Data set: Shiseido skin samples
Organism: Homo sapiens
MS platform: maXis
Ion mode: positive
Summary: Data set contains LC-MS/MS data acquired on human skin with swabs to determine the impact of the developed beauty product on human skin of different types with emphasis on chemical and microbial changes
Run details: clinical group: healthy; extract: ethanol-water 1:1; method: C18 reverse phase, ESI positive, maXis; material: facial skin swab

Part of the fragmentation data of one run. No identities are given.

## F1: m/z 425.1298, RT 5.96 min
425.1349   10000 / 423.1760   2357 / 423.0157   355 / 407.1653   330 / 406.1775   438 /
405.1613   2700 / 387.1479   612 / 330.9015   327 / 295.8411   409 / 123.1286   393

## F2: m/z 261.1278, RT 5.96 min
261.1313   10000 / 248.0714   1265 / 223.9266   1418 / 217.0328   355 / 208.8610   1088 /
186.0096   1158 / 184.9008   1537 / 184.0995   875 / 153.0539   1880

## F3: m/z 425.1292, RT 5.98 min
425.1330   10000 / 423.1677   930 / 407.0797   812 / 405.1606   3601 / 390.8489   598 /
387.1638   646 / 353.1404   687 / 351.1242   740 / 322.3079   2375 / 255.8735   634

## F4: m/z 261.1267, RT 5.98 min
261.1284   10000 / 248.0686   561 / 243.9443   685 / 221.0434   1265 / 217.0952   418 /
184.0997   1683 / 114.1032   908

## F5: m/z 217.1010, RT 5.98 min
217.1027   10000 / 198.0398   634 / 191.0577   1884 / 174.9429   1199 / 94.0693   1541

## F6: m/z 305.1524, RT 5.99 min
305.1533   10000 / 303.1820   1071 / 289.2209   1132 / 286.9332   1116 / 271.2010   1575 /
239.1314   1055 / 233.2171   978 / 173.1329   2751 / 149.1288   1193 / 123.1179   1758

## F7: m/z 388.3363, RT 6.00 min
388.3375   10000 / 371.2060   1345 / 370.8820   1209 / 303.0369   1305 / 283.2617   3179 /
270.1455   1060 / 240.2302   1385 / 172.9403   992 / 150.1108   1305 / 132.1023   7148

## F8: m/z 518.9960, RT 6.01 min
517.3389   10000 / 517.2910   5566 / 516.5059   3601 / 516.3616   3467 / 507.5038   6201 /
498.4966   5864 / 381.9953   3701 / 339.9340   3333 / 311.0169   4368 / 285.8853   3401

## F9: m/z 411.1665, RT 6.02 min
411.1721   10000 / 393.1627   2417 / 331.2104   4985 / 313.2053   785 / 305.2157   812 /
287.1829   909 / 261.1820   931 / 259.8500   778 / 191.1150   778 / 163.0256   889

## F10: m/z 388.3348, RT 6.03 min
388.3379   10000 / 377.8719   2529 / 370.8807   3865 / 369.3134   2295 / 330.3894   2764 /
314.8559   3279 / 310.9044   2505 / 283.2710   6606 / 235.9008   2178 / 98.1023   2529

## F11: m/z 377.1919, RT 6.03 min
375.2387   786 / 339.8864   778 / 330.3790   848 / 327.8641   910 / 298.2467   1060 /
297.2386   10000 / 282.9047   707 / 265.2501   698 / 228.9560   857 / 109.1043   1016

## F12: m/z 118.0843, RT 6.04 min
118.0859   10000 / 115.5057   1433 / 100.0211   367

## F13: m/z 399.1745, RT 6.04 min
399.1777   10000 / 378.0398   868 / 360.3767   801 / 340.8761   676 / 299.9024   706 /
296.2913   2471 / 283.2573   831 / 217.1424   1382 / 121.0983   714 / 111.0433   743

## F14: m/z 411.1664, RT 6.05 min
411.1713   10000 / 393.1546   5107 / 349.2210   2727 / 345.2010   2062 / 332.2213   2559 /
331.2150   8320 / 313.2025   1967 / 305.1993   1744 / 261.1758   2135 / 225.1518   1956

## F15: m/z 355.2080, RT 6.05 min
353.0207   2179 / 312.9294   1810 / 290.9035   1410 / 281.9032   1426 / 276.8812   1747 /
221.8841   1571 / 187.0262   3511 / 173.1124   1619 / 111.1174   1250 / 107.0708   10000

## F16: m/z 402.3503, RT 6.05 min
402.3550   6431 / 400.1821   454 / 348.0937   650 / 347.0892   2961 / 293.0408   411 /
284.2658   1932 / 283.2623   10000

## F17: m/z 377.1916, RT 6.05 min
377.1886   744 / 359.8615   756 / 355.0628   720 / 298.2478   3318 / 297.3014   897 /
297.2390   10000 / 264.1208   886 / 232.1803   1145 / 226.9521   803 / 147.1127   1193

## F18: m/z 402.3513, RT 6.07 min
402.3561   10000 / 347.0904   829 / 284.2652   1733 / 283.2617   9121

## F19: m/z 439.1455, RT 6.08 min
439.1455   10000 / 437.1980   1379 / 437.1518   1350 / 410.8339   1032 / 381.2763   1071 /
365.1452   1244 / 340.8925   1177 / 318.1019   1041 / 266.8522   1013 / 179.1082   1013

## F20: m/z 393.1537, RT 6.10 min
332.8526   1738 / 332.2398   1815 / 321.2053   1877 / 317.1366   2076 / 304.1848   2092 /
303.1858   10000 / 285.1728   3508 / 276.1324   1815 / 267.1624   3799 / 135.1196   1708

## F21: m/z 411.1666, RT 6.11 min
411.1684   10000 / 394.1637   3037 / 393.1628   9561 / 375.1497   1190 / 375.1187   1143 /
321.1935   2549 / 305.8288   1153 / 303.1840   2625 / 267.1618   1669 / 247.8831   1143

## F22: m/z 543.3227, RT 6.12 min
541.3719   2191 / 525.3139   1594 / 498.4892   1892 / 404.7993   1594 / 336.1734   1968 /
335.1458   10000 / 317.1455   5010 / 263.1239   1685 / 233.0832   1654 / 227.2033   1610

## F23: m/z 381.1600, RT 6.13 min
363.8627   7073 / 357.8665   7167 / 334.8615   8207 / 321.2389   5282 / 319.2140   7548 /
304.8941   4906 / 272.9247   5000 / 267.3075   9718 / 217.0315   9524 / 160.0403   10000

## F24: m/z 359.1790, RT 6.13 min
359.1764   2180 / 342.2043   1246 / 341.2534   969 / 340.0618   1177 / 339.2691   2163 /
269.0812   2007 / 232.1701   1211 / 205.0079   1211 / 149.9907   1401 / 148.9855   10000

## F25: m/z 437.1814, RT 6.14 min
437.1879   10000 / 420.1786   2008 / 419.1749   8267 / 402.1613   1150 / 401.1619   1675 /
383.1557   992 / 375.2417   1675 / 365.1437   3076 / 261.1686   1111 / 222.9753   1011

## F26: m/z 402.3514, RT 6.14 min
402.3550   7788 / 400.3380   2932 / 345.1338   436 / 284.2660   2095 / 283.2610   10000 /
90.0639   401 / 85.0242   494

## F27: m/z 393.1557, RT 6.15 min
393.1614   10000 / 391.2014   1490 / 391.1508   1362 / 375.1559   2057 / 334.2814   1388 /
303.1880   2776 / 285.1747   4756 / 275.1278   2202 / 267.1607   2769 / 195.0297   1354

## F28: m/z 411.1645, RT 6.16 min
411.1680   2142 / 409.3051   1288 / 394.1643   2378 / 393.1614   10000 / 377.0751   1367 /
303.1936   1564 / 301.0397   1379 / 285.1721   3154 / 261.0851   1327 / 161.0985   1669

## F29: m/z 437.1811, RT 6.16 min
437.1862   10000 / 421.2196   708 / 420.1705   1021 / 419.1755   7334 / 401.1655   1497 /
365.1391   1012 / 349.2243   513 / 331.2155   723 / 261.1769   571 / 259.1584   487

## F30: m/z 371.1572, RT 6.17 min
371.1605   10000 / 369.1529   919 / 356.3658   793 / 323.8983   1045 / 301.0993   1171 /
285.3343   829 / 256.8732   883 / 186.0938   802 / 174.9383   946 / 106.0494   982

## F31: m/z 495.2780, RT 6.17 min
495.2822   10000 / 492.7870   2109 / 437.1986   4102 / 385.6722   2246 / 337.3140   1895 /
275.8437   2422 / 227.1992   5586 / 177.1104   3047 / 109.1042   2090 / 103.1027   1934

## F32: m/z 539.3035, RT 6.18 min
539.3074   10000 / 536.8021   3933 / 536.2625   4006 / 516.1357   5039 / 507.3133   5000 /
397.2331   3896 / 227.2023   9043 / 177.0174   4155 / 133.0831   4448 / 101.0956   3860

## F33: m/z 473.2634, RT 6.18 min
471.3458   10000 / 317.2102   710 / 227.2025   594

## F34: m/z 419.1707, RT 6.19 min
402.1869   7623 / 401.1741   6081 / 384.1558   7194 / 383.1551   9821 / 371.2405   4424 /
341.2666   7702 / 295.0166   5107 / 277.0014   6618 / 222.9702   10000 / 146.1077   5000

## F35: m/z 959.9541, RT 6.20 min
959.9591   10000 / 879.9332   2849 / 845.8862   4473 / 830.9661   3503 / 798.5137   2622 /
790.9329   3333 / 677.5389   2793 / 511.3335   3875 / 421.9792   2849 / 335.1033   2905

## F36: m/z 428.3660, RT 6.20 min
428.3710   10000 / 426.2381   594 / 411.3782   498 / 380.0224   517 / 373.1593   589 /
328.1448   526 / 310.2805   1177 / 309.2797   9780 / 227.1986   1029 / 217.0848   594

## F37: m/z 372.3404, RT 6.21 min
372.3452   9497 / 284.2635   2404 / 283.2629   10000

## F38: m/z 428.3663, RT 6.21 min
310.2830   1027 / 309.2784   10000

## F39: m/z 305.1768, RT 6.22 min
303.1825   8913 / 291.0842   6668 / 283.1302   6668 / 274.1685   5984 / 264.1433   6462 /
262.1745   7076 / 257.1786   7348 / 236.1654   5848 / 205.0843   7549 / 116.0010   10000

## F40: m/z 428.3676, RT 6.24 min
426.3529   837 / 369.1766   666 / 341.8835   485 / 310.2815   1682 / 309.2767   10000 /
227.1983   1388

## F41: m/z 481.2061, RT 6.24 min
429.2179   4236 / 419.2585   4045 / 401.2588   6030 / 375.2460   10000 / 306.8973   3740 /
291.1949   3054 / 251.0767   4579 / 219.1220   3358 / 217.1085   4618 / 177.1097   7326

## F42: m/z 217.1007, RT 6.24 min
215.0926   4717 / 212.9858   5613 / 201.1779   6425 / 189.1334   6750 / 175.1041   8213 /
158.1532   6750 / 157.0868   5367 / 124.1112   10000 / 107.0848   9350

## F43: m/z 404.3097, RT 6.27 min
402.3556   1979 / 369.1537   2130 / 365.0959   1897 / 348.0942   3395 / 347.0923   10000 /
283.2655   2879 / 280.1979   2190 / 268.1894   1768 / 240.1570   1780 / 95.0837   2248

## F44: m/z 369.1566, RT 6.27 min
369.1619   10000 / 367.2508   2426 / 351.0211   2588 / 326.0114   2725 / 294.1757   2207 /
293.1598   2397 / 283.2627   4414 / 228.8658   2397 / 95.0179   2098 / 85.0982   2671

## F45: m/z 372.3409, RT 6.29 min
292.8855   497 / 284.2655   1242 / 283.2619   10000

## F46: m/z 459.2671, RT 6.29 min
459.2645   1322 / 457.2773   1115 / 391.2121   4243 / 373.1993   1704 / 335.1456   10000 /
318.1424   1895 / 317.1374   9219 / 275.1265   7388 / 264.1203   1338 / 233.0791   1840

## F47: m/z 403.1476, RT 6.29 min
403.1515   10000 / 401.1643   644 / 387.1579   724 / 361.1382   709 / 348.0996   1051 /
347.1250   724 / 347.0897   1644 / 283.2696   855 / 268.1924   538 / 215.1436   604

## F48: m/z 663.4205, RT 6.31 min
663.4302   10000 / 661.4101   472 / 659.9738   459 / 628.8589   537 / 571.3108   533 /
533.7739   585 / 412.8242   415 / 387.8220   498 / 269.2488   424 / 255.2312   721

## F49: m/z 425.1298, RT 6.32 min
405.1447   3018 / 389.2692   3403 / 369.8696   2810 / 351.3635   2367 / 341.1532   2307 /
309.2793   10000 / 255.1134   2603 / 233.1492   2544 / 228.0957   4082 / 193.0688   3047

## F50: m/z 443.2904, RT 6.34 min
441.3073   4038 / 419.1763   10000 / 405.1643   4705 / 402.1296   3372 / 401.1557   3608 /
330.9052   5293 / 283.2659   4274 / 265.2497   3844 / 257.0776   4511 / 92.0212   3099

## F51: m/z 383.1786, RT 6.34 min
353.1298   2144 / 328.1946   2455 / 327.1206   10000 / 309.1109   2322 / 267.1015   2031 /
255.0998   2746 / 241.0838   3059 / 235.1123   2166 / 209.0861   2121 / 158.0108   2166

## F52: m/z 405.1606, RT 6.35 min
388.9035   8298 / 337.2283   6353 / 314.8652   5786 / 263.0631   6537 / 241.9415   10000 /
223.9363   7293 / 217.0927   7169 / 205.9187   8930 / 123.1138   5848 / 89.0713   6223

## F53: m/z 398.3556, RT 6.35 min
383.1752   1272 / 355.2229   981 / 335.9179   901 / 330.8727   1166 / 310.2832   2570 /
309.2766   10000 / 297.1714   1246 / 293.9060   937 / 181.0056   910 / 147.1231   1043

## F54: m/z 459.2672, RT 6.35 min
392.2068   731 / 391.2059   2688 / 373.2036   1254 / 336.1506   1449 / 335.1478   10000 /
319.1455   955 / 318.1421   731 / 317.1355   4448 / 275.1252   6016 / 233.0803   4258

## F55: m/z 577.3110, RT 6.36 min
575.3796   3623 / 575.2804   7417 / 574.7537   2979 / 574.6265   3301 / 555.8968   2927 /
369.1306   10000 / 283.3030   2705 / 177.1609   2805 / 117.0924   2878 / 89.0575   3945

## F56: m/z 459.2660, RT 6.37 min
392.2127   1276 / 391.2112   3896 / 373.1979   1355 / 336.1523   2263 / 335.1476   10000 /
318.1409   1304 / 317.1395   6680 / 275.1265   3486 / 234.0852   706 / 233.0806   2448

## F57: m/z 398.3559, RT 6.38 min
371.2172   478 / 353.8435   722 / 310.2807   2309 / 309.2762   10000 / 296.3015   418 /
284.8965   503 / 274.7470   597 / 255.9668   413 / 211.1438   443 / 97.0616   458

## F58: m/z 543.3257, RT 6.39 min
533.2698   1398 / 507.4952   1510 / 378.8963   1499 / 336.1510   1418 / 335.1482   4905 /
318.1410   2351 / 317.1348   4458 / 276.1311   2422 / 275.1265   10000 / 251.0580   1338

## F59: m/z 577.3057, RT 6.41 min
509.2508   2202 / 491.2389   3989 / 369.1326   10000 / 351.1220   8086 / 310.1090   2341 /
309.1100   9771 / 289.1454   2401 / 253.0498   4158 / 221.1340   2034 / 221.0769   4336

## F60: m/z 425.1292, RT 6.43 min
325.3353   657 / 324.3245   10000

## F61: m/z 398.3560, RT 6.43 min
378.1872   786 / 356.2229   873 / 310.2839   1452 / 309.2790   10000 / 309.1965   976 /
271.1563   714 / 238.0908   786 / 230.2463   698 / 197.0871   825 / 159.0991   730

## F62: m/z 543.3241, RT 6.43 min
476.2652   1621 / 475.2790   1796 / 460.2061   1656 / 399.3737   1668 / 397.2378   1633 /
335.1462   10000 / 317.1373   7932 / 275.1288   9813 / 233.0838   2729 / 89.0620   1913

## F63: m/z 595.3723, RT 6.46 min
595.3807   10000 / 592.8590   948 / 592.3561   1198 / 591.8190   556 / 517.3791   508 /
510.2849   569 / 378.2290   526 / 334.1923   797 / 289.1705   789 / 227.2010   862

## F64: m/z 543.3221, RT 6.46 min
475.2770   2001 / 457.2605   2814 / 336.1488   1613 / 335.1485   10000 / 333.1904   1493 /
318.1378   2491 / 317.1363   8162 / 275.1268   6962 / 233.0818   2907 / 133.0853   3545

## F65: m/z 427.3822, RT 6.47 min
427.3882   2450 / 325.3294   2365 / 324.3243   10000

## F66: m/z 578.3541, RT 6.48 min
578.3615   10000 / 575.8903   1146 / 575.4144   1702 / 520.8093   1146 / 520.3054   1006 /
402.9846   1015 / 385.1160   1392 / 351.1135   1726 / 227.1967   8413 / 103.0744   1031

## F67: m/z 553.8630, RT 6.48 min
551.3512   10000 / 545.3583   1649 / 333.1777   1171 / 289.1866   1254 / 227.1994   1871 /
210.1183   1180 / 188.1024   1392 / 177.1132   2433 / 133.0855   1963 / 89.0593   1641

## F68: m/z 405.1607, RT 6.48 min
405.1664   10000 / 388.1653   1473 / 387.1588   3447 / 386.8536   1032 / 358.2294   1032 /
345.1089   1914 / 307.1000   992 / 241.9392   1052 / 234.8570   1193 / 226.0474   1082

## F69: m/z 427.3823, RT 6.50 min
427.3884   1804 / 425.1874   543 / 400.3087   482 / 367.2746   477 / 349.0883   515 /
345.2256   539 / 325.3254   1691 / 324.3273   10000 / 313.1538   496 / 112.9236   435

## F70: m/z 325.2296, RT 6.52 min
325.2321   10000 / 323.2575   773 / 306.2699   315 / 301.1757   223 / 281.1184   227 /
268.2254   297 / 265.0939   227 / 186.2193   677 / 177.1155   443 / 155.0312   289

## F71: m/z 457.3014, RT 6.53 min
454.2686   2969 / 432.7527   2849 / 432.2641   4961 / 335.1479   2969 / 333.1862   5459 /
199.1234   4224 / 177.1175   4861 / 133.0855   10000 / 89.0612   9619 / 85.1037   2749

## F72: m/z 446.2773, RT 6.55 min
446.2813   10000 / 435.1737   1224 / 426.7146   1533 / 385.1822   1533 / 377.2071   1276 /
372.0139   1250 / 333.1778   1212 / 316.1514   1237 / 144.0752   1340 / 131.0726   1456

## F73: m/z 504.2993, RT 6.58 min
504.3061   10000 / 502.3835   2546 / 502.3377   5796 / 501.3405   7905 / 488.0320   1759 /
476.5319   1842 / 449.4057   1692 / 349.9010   2010 / 333.1886   1776 / 227.2019   7236

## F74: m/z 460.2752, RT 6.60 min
460.2783   9927 / 377.2143   912 / 336.1531   1128 / 335.1473   2457 / 317.1375   2712 /
275.1241   1917 / 233.0759   1259 / 228.1992   1506 / 227.1987   10000 / 183.1758   1487

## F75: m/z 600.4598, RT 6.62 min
597.3430   3681 / 584.4430   10000 / 583.4429   8961 / 306.1523   3384 / 301.2858   3621 /
285.0080   3977 / 283.2635   4274 / 245.2248   3829 / 147.0994   4777 / 89.0606   6116

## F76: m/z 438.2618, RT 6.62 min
436.2652   1205 / 435.7922   1290 / 435.7501   1314 / 433.1895   1655 / 272.2065   1351 /
253.1340   2506 / 239.1343   1265 / 227.1976   10000 / 204.1015   1606 / 95.0827   1278

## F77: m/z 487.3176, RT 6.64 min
487.3229   10000 / 450.4463   267 / 429.3179   626 / 426.5034   287 / 420.8347   247 /
415.1882   444 / 360.8771   229 / 356.7980   312 / 303.1824   257 / 233.0649   287

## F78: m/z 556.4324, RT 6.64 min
547.9641   7123 / 539.4031   9842 / 395.7874   6752 / 371.2219   5917 / 341.0715   8690 /
327.2017   10000 / 297.2766   5972 / 263.0761   5655 / 133.0849   8379 / 103.0765   6386

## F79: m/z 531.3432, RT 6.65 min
531.3510   10000 / 521.0309   1039 / 473.3519   847 / 443.7732   864 / 318.8510   779 /
280.9221   872 / 256.2311   788 / 255.2357   1467 / 253.2235   855 / 123.1161   763

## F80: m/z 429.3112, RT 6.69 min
429.3161   4717 / 413.3494   818 / 348.2260   799 / 330.8707   972 / 324.3264   1781 /
312.2977   2156 / 311.2913   10000 / 255.2372   1165 / 226.1056   963 / 85.0288   1598

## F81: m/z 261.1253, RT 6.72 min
255.0884   4119 / 250.9122   4486 / 241.9949   4265 / 239.9373   10000 / 228.8587   5148 /
200.0713   5959 / 176.8942   6103 / 109.1043   7280 / 101.0599   5445

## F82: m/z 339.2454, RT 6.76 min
337.1000   10000 / 331.7631   2546 / 330.0363   6885 / 329.1964   5470 / 307.1519   9243 /
265.1307   6510 / 246.0841   6793 / 233.9974   1415

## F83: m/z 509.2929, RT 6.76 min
507.4912   6245 / 500.0566   2956 / 465.2747   2725 / 392.2286   2956 / 310.1817   2517 /
299.1960   2467 / 261.1413   3162 / 255.2309   10000 / 238.1345   2391 / 175.0925   3162

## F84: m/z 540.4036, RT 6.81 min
540.4095   5210 / 537.7611   872 / 507.4941   1400 / 312.2957   912 / 309.2802   856 /
281.2513   896 / 229.2026   848 / 228.2018   2681 / 227.2007   10000 / 133.0842   1160

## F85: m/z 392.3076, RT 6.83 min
392.3122   10000 / 390.2547   529 / 370.8725   824 / 361.8730   549 / 286.8919   549 /
198.9621   1058 / 195.1303   966 / 150.0274   488 / 149.0183   763 / 115.0367   630

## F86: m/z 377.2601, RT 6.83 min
375.3126   5757 / 367.8712   7044 / 358.6774   6438 / 339.8865   8334 / 337.8785   6893 /
291.9071   5606 / 261.8625   5833 / 260.9066   7275 / 213.0748   5833 / 211.0084   10000

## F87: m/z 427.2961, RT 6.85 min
425.2816   10000 / 425.2093   2978 / 408.1629   3767 / 407.2591   3722 / 390.8507   3953 /
315.8909   4513 / 266.8853   2652 / 261.2653   5304 / 224.9942   3397 / 197.0744   3349

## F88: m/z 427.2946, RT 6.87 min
427.3004   10000 / 425.2783   585 / 424.7876   253 / 359.8739   264 / 338.8940   237 /
329.8850   237 / 324.3272   339 / 243.1694   205 / 225.8635   198 / 169.0876   162

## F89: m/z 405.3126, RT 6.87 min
388.3206   3293 / 387.3081   7397 / 351.1241   2040 / 327.2865   2358 / 325.2678   3635 /
313.2724   10000 / 240.2341   2137 / 239.2350   2113 / 225.0626   2751 / 82.0613   2654

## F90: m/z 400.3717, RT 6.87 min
400.3767   8369 / 317.1902   758 / 312.2965   2174 / 311.2927   10000 / 310.9099   701 /
284.8939   602 / 223.0500   1565 / 196.0845   984 / 155.0855   864 / 149.1345   772

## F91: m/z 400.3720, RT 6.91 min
400.3769   8267 / 398.2270   772 / 385.2902   1083 / 357.1857   762 / 312.2943   2347 /
311.2961   10000 / 283.2617   1113 / 270.1203   893 / 165.1155   662 / 139.1073   772

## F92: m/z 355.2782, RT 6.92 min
337.2765   3948 / 308.9087   6706 / 283.2614   7662 / 263.2364   10000 / 255.1273   5096 /
219.0497   5940 / 196.0855   4867 / 153.1717   4214 / 119.0855   4981 / 95.0853   6514

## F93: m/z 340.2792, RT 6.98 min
338.1451   4106 / 324.3000   4285 / 314.0801   5239 / 309.0304   6011 / 297.0552   9585 /
279.0640   4465 / 277.0426   10000 / 259.0299   8335 / 247.2439   4822 / 222.9757   4644

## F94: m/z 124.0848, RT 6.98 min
124.0858   10000 / 106.9620   1270 / 95.7135   353

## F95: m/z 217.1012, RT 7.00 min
200.9216   8819 / 175.9644   10000 / 157.0827   9735 / 95.0814   7104

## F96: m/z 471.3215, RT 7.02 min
468.2976   6177 / 451.2946   4265 / 368.3414   5073 / 325.2015   4116 / 301.0670   5219 /
283.2672   5881 / 269.2472   4265 / 233.0923   10000 / 147.0632   5000 / 133.0933   7570

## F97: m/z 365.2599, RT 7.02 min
348.8639   8991 / 338.3937   10000 / 324.9761   5873 / 304.2380   6241 / 300.8799   5140 /
282.2710   6697 / 266.9416   7158 / 238.8854   6149 / 237.1652   7342 / 127.0055   8167

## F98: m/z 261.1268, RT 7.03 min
261.1290   10000 / 258.8268   375 / 250.9363   833 / 239.9168   632 / 238.9105   623 /
237.1114   732 / 183.9387   998 / 157.0995   925 / 149.0105   641 / 98.9732   824

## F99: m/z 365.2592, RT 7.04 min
365.2630   10000 / 363.2858   1492 / 341.3671   1666 / 325.0812   1600 / 258.8545   1514 /
178.0773   1536 / 161.1410   2917 / 159.1106   2258 / 157.1029   1908 / 137.1305   1558

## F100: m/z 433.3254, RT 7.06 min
423.7592   6484 / 416.3180   6353 / 413.3242   5947 / 373.3094   7207 / 363.0368   4595 /
340.3094   5088 / 303.2255   5991 / 245.2210   10000 / 227.0958   4729 / 223.1443   5674

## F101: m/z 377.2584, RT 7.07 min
377.2624   10000 / 375.6728   1530 / 375.2268   1160 / 358.2901   1055 / 354.8128   967 /
325.8448   1213 / 307.0716   1511 / 298.1296   1705 / 229.1538   1758 / 160.1756   931

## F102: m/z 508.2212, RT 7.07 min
508.2254   10000 / 506.2229   1013 / 504.3287   1224 / 323.0989   1620 / 301.0539   2297 /
300.0621   2720 / 299.0602   6138 / 281.0495   1453 / 267.0043   1409 / 258.1682   942

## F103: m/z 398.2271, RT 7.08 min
398.2317   10000 / 369.1911   481 / 339.2106   517 / 311.2980   659 / 268.1004   886 /
250.0881   757 / 240.1003   1600 / 234.1078   428 / 233.1179   757 / 149.0241   2058

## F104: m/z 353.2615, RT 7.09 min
353.2653   10000 / 337.2101   279 / 332.3090   330 / 331.2165   380 / 313.3495   271 /
299.1362   271 / 263.2404   206 / 183.0757   497 / 141.1294   376 / 107.0467   221

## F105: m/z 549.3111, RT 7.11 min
549.3162   10000 / 545.8253   1582 / 540.0009   1295 / 526.0092   1320 / 358.1370   2690 /
357.1312   6226 / 355.1113   2379 / 293.1788   1245 / 255.2282   1432 / 133.0888   1520

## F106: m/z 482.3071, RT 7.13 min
482.3125   10000 / 479.2957   995 / 471.8222   712 / 373.7086   955 / 283.1793   653 /
232.9389   571 / 221.1360   813 / 177.1119   817 / 133.0850   922 / 89.0604   657

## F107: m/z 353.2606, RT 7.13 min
349.1386   5313 / 334.3124   7551 / 331.3973   6644 / 331.2961   10000 / 329.1574   6013 /
199.0020   5175 / 197.0614   4756 / 165.0893   5452 / 101.0632   7828 / 97.1036   6221

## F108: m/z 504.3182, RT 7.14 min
502.3739   1572 / 501.3765   1964 / 438.8355   1036 / 430.6937   882 / 405.3449   809 /
266.9977   827 / 256.2353   2109 / 255.2286   10000 / 108.0759   1146 / 89.0576   1373

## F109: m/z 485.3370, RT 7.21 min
483.3640   7771 / 483.2536   8264 / 445.0429   7521 / 438.2281   7604 / 434.2561   10000 /
362.0340   8757 / 263.1270   7021 / 186.9473   8098 / 175.0799   7271 / 152.0681   8014

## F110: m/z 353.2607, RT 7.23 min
351.2505   10000 / 347.1808   2931 / 337.2519   2774 / 331.3008   2723 / 331.2056   3088 /
315.9149   3614 / 296.8669   2147 / 278.1787   3193 / 234.1627   5392 / 179.1544   785

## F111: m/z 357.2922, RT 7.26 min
355.2612   8833 / 339.2862   2607 / 283.2645   1223 / 265.2520   10000 / 247.3039   1241 /
247.2399   6504 / 165.1614   1819 / 143.1429   1395 / 137.1333   1954 / 107.0824   1655

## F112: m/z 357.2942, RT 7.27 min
357.2953   1750 / 355.2615   9258 / 340.2950   1538 / 339.2907   4875 / 283.2589   1891 /
266.2584   2018 / 265.2509   10000 / 247.2435   2145 / 205.1934   1299 / 121.1005   1997

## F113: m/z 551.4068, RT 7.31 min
551.4135   1803 / 549.3082   1201 / 445.3504   931 / 402.3316   603 / 401.3226   1210 /
357.1317   1112 / 284.2662   1416 / 283.2610   10000 / 269.2452   926 / 207.1163   642

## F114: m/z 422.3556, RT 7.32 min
422.3603   10000 / 377.3601   1371 / 376.3532   2869 / 376.1720   801 / 294.2732   1060 /
282.2734   837 / 229.0647   801 / 153.1270   593 / 113.1106   601 / 112.1142   652

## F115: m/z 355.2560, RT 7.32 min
355.2591   10000 / 353.2620   710 / 339.2872   3853 / 338.2002   652 / 331.3040   1254 /
283.2697   1097 / 265.2516   3572 / 247.2421   2500 / 207.1350   668 / 99.1194   800

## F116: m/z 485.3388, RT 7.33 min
485.3451   10000 / 483.3393   555 / 482.3383   695 / 453.1613   991 / 415.2408   963 /
369.2214   518 / 346.2161   491 / 287.1253   620 / 178.1230   1037 / 111.1203   657

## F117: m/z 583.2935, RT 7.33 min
581.4301   1417 / 547.3792   1558 / 392.1190   2566 / 391.1121   10000 / 333.3673   2095 /
311.2937   1852 / 283.2668   1877 / 255.0598   1379 / 166.0905   1571 / 97.0259   1443

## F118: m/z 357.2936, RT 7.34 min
355.2579   1603 / 340.2868   1473 / 339.2885   7212 / 283.2649   1543 / 266.2502   2396 /
265.2508   10000 / 247.2367   3960 / 177.1631   1144 / 135.1171   1262 / 107.0856   1943
